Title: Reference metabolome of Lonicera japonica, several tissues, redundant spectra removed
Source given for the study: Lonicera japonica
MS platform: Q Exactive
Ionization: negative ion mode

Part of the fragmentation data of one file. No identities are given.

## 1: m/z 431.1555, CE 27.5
59.0125 100
161.0233 2
176.0473 3
179.0339 5
194.0573 6
209.0812 17

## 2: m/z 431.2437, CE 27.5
117.0335 18
119.0491 26
121.0285 2
145.0285 100
146.0320 4
163.0391 20
268.0372 2
285.2069 8
431.2435 28

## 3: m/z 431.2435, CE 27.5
117.0335 17
119.0492 27
145.0285 100
146.0319 4
163.0392 20
285.2071 8
431.2436 30

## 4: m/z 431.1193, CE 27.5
59.0125 25
71.0125 7
85.0283 4
87.0073 2
89.0231 14
101.0232 4
108.0205 39
109.0285 25
123.0077 2
127.0390 4
133.0495 5
152.0106 43
153.0185 25
209.0809 5
297.0613 5
315.0719 14
387.0933 9
431.1188 100

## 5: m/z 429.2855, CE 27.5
59.0125 100
78.9579 2
152.9947 4
295.2277 9

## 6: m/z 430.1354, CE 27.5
59.0125 85
68.9968 35
69.0331 11
71.0125 77
85.0283 20
87.0076 13
89.0231 67
95.0123 25
101.0232 100
102.0184 23
113.0236 24
119.0337 23
123.0441 53
127.0389 22
155.0340 87
166.0499 20
191.0549 14
268.0826 21

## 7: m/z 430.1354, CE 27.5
59.0126 42
69.0333 19
71.0126 25
85.0281 10
89.0232 27
101.0230 16
107.0490 11
109.0284 36
113.0233 13
119.0339 12
121.0284 11
123.0439 10
135.0444 21
136.0394 63
160.0761 24
188.0710 21
206.0817 13
430.1354 100

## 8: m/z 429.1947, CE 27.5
99.9246 5
100.9325 3
115.9196 100
116.9197 6
116.9276 5
172.9539 5
429.1943 4

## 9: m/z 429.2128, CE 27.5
59.0125 100
71.0125 23
85.0282 5
89.0232 26
99.0076 3
101.0232 11
113.0233 9
119.0340 10
143.0345 2
161.0450 3
179.0550 5
191.0553 3
297.1353 2

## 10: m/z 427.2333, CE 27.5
59.0125 19
61.9870 12
71.0126 21
72.9918 7
78.9578 2
115.0024 5
135.0439 2
152.9946 2
181.1227 7
191.0553 4
293.2121 6
311.2227 100
312.2261 10
409.2238 2

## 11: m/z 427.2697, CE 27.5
59.0125 100
61.9870 3
152.9952 3
275.2020 2
293.2119 7
311.2232 4

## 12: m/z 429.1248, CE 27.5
59.0125 6
71.0125 4
78.9578 3
87.0075 100
89.0234 5
96.9589 2
191.0552 3
341.1090 4

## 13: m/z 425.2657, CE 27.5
59.0126 5
67.0539 3
71.0489 13
114.0912 3
130.0863 16
186.1492 8
230.1393 100
231.1424 5

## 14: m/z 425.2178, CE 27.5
71.0125 26
72.9918 7
111.0803 2
115.0025 6
153.1274 3
167.1068 2
179.1432 2
181.1226 3
197.1169 2
247.2061 3
291.1965 23
292.2003 2
309.2070 100
310.2102 11
317.1292 2
349.1561 4
381.1803 5

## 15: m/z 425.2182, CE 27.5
59.0125 11
61.9870 13
71.0125 34
72.9918 8
78.9579 3
96.9588 4
115.0026 12
163.1122 4
165.1277 8
247.2056 6
263.1651 19
273.1865 3
291.1965 51
292.2006 5
309.2069 100
310.2108 12
407.2079 5
425.2209 4

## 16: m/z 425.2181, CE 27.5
59.0124 3
71.0125 36
72.9918 9
115.0026 16
133.0131 7
165.1274 2
181.1226 3
211.1340 2
247.2071 3
291.1966 23
292.2003 2
309.2070 100
310.2103 10
407.2068 4

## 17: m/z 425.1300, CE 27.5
57.0331 18
59.0125 27
69.0333 5
71.0126 23
75.0075 6
85.0283 8
89.0230 16
95.0490 36
97.0644 8
101.0232 10
107.0490 11
109.0645 7
113.0232 8
125.0597 91
127.0753 26
191.0550 6
199.0605 100
201.0761 27

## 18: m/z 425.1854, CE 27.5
59.0125 34
79.9561 15
85.0282 2
96.9589 100
165.1275 3
167.1068 3
191.0555 3
345.2278 13
363.1849 4
365.1642 6
425.1852 92

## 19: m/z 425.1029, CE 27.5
59.0122 44
68.9967 21
71.0127 18
101.0232 38
120.9953 22
155.0336 40
162.0542 23
176.0214 17
176.0345 100
177.0182 34
191.0555 29
275.1953 18

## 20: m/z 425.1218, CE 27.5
59.0123 9
61.9868 6
71.0124 3
79.9559 10
85.0287 3
93.0333 4
95.9511 5
96.9588 28
101.0232 6
119.0487 3
165.0218 100
166.0205 6
177.8617 3
191.0546 8
233.0846 8
336.3974 3
386.3001 3
425.1256 6

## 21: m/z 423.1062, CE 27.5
59.0124 67
71.0125 27
72.9918 16
75.0074 23
85.0282 24
89.0232 23
96.9589 100
123.0441 17
150.0312 62
164.0145 15
165.0215 68
165.0547 71
166.0251 19
176.0111 15
191.0553 36
195.0659 38
225.0069 60
268.8305 16

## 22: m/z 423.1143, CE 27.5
59.0125 73
69.0333 28
71.0124 35
83.0489 15
85.0282 16
89.0231 33
95.0124 8
95.0491 11
97.0648 57
101.0230 19
107.0494 30
111.0438 8
113.0233 18
119.0338 9
125.0596 100
135.0436 15
153.0549 10
423.1142 21

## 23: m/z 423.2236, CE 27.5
55.0176 6
57.0333 4
59.0125 31
71.0125 61
73.0282 30
83.0126 14
85.0282 32
87.0075 5
89.0232 11
95.0126 5
99.0076 13
101.0232 59
113.0233 22
159.0290 5
161.0446 25
291.1813 100
292.1853 6
423.2236 72

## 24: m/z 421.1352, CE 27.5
59.0125 100
67.0176 12
69.0332 40
71.0125 46
85.0283 11
89.0231 69
95.0491 42
101.0233 46
113.0229 18
119.0339 29
121.0283 11
127.0393 31
139.0025 24
139.0390 11
167.0345 10
179.0548 17
197.0450 14
241.0718 22

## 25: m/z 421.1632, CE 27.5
59.0125 41
61.9870 69
71.0123 15
73.0280 13
89.0232 18
101.0231 14
194.0232 6
247.8083 5
329.8467 6
404.8721 5
421.1636 100

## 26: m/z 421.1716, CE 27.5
59.0125 100
71.0125 34
72.9917 3
85.0283 9
89.0232 40
101.0232 25
113.0233 17
119.0338 18
123.0439 5
161.0442 4
163.0760 4
179.0556 10
181.0491 5
331.1393 9
343.1395 44
344.1429 3
361.1505 42
362.1527 7

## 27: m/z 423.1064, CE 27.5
59.0125 100
71.0127 61
73.0281 53
89.0229 90
101.0232 76
113.0235 57
116.9257 39
392.7899 39

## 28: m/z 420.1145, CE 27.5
59.0125 5
61.9870 100
71.0126 2
81.0332 2
88.0827 2
125.0232 3

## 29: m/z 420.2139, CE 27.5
58.0273 7
71.0111 6
73.0381 5
129.1005 13
147.0442 16
152.0707 8
164.0708 39
168.1133 16
186.1240 32
191.0557 6
210.1241 23
233.1655 11
277.1557 6
290.1875 8
332.1975 5
376.1874 100
377.1910 11
420.2147 14

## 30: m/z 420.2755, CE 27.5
59.0124 2
121.0284 100
122.0317 3
191.0556 2
402.2371 2
420.2759 52
